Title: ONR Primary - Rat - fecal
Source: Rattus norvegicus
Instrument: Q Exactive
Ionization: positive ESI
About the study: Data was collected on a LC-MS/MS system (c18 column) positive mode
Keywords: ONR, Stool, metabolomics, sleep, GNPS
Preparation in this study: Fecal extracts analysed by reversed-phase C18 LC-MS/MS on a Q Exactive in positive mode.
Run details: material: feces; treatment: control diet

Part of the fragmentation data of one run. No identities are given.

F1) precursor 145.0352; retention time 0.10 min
(84.9599, 67); (97.0081, 9); (102.9707, 10); (103.9554, 2); (120.9820, 2); (121.9663, 21); (122.0194, 100); (126.9562, 7)

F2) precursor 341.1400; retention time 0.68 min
(83.0502, 11); (84.0810, 42); (147.1022, 11); (152.9234, 12); (190.1882, 11); (210.1244, 13); (211.0431, 11); (341.1369, 100)

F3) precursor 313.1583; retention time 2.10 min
(55.0549, 31); (84.0810, 49); (84.9599, 29); (86.0968, 30); (165.1027, 43); (195.0953, 26); (248.9006, 100); (274.1996, 29)

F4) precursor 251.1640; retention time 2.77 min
(52.0283, 34); (81.0703, 100); (84.0811, 60); (95.0856, 64); (107.0852, 52); (109.0650, 59); (109.1016, 47); (133.1010, 58); (175.1126, 51); (205.1698, 68); (209.1173, 60); (226.9534, 48); (232.9279, 59); (233.1537, 49); (234.1495, 49)

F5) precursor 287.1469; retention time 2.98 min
(78.8850, 2); (84.0811, 3); (164.0713, 3); (215.1262, 19); (287.1462, 100)

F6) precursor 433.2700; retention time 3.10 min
(50.9261, 5); (70.0656, 7); (84.0812, 10); (91.9111, 7); (109.0083, 6); (232.0917, 6); (263.2576, 6); (433.2669, 100)

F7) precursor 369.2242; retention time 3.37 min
(84.0809, 9); (91.9123, 6); (147.9319, 5); (182.1768, 6); (369.2239, 100)

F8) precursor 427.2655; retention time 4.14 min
(57.9006, 1); (81.0702, 3); (90.0546, 2); (95.0857, 2); (109.0605, 2); (109.1010, 2); (427.2660, 100)

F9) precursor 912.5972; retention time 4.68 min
(431.2773, 90); (432.2797, 10); (504.3126, 100); (505.3147, 13)

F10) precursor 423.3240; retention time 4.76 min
(67.0548, 6); (81.0700, 5); (86.0323, 5); (95.0854, 8); (99.0813, 5); (105.9952, 5); (107.0856, 11); (119.0858, 10); (121.1018, 7); (145.1013, 10); (147.1161, 10); (173.1325, 11); (187.1474, 8); (199.1474, 8); (206.8328, 6); (260.0269, 5); (411.1961, 6); (423.3230, 100)

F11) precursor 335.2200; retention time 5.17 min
(66.0520, 5); (95.0859, 8); (107.0860, 9); (121.1011, 9); (145.1013, 7); (147.1173, 14); (154.8774, 7); (159.1177, 7); (163.1117, 13); (193.1938, 6); (250.8340, 7); (271.2056, 13); (317.2115, 11); (335.2179, 100)

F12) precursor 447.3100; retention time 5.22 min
(75.0268, 100); (86.0434, 23); (95.0853, 31); (429.2339, 39)
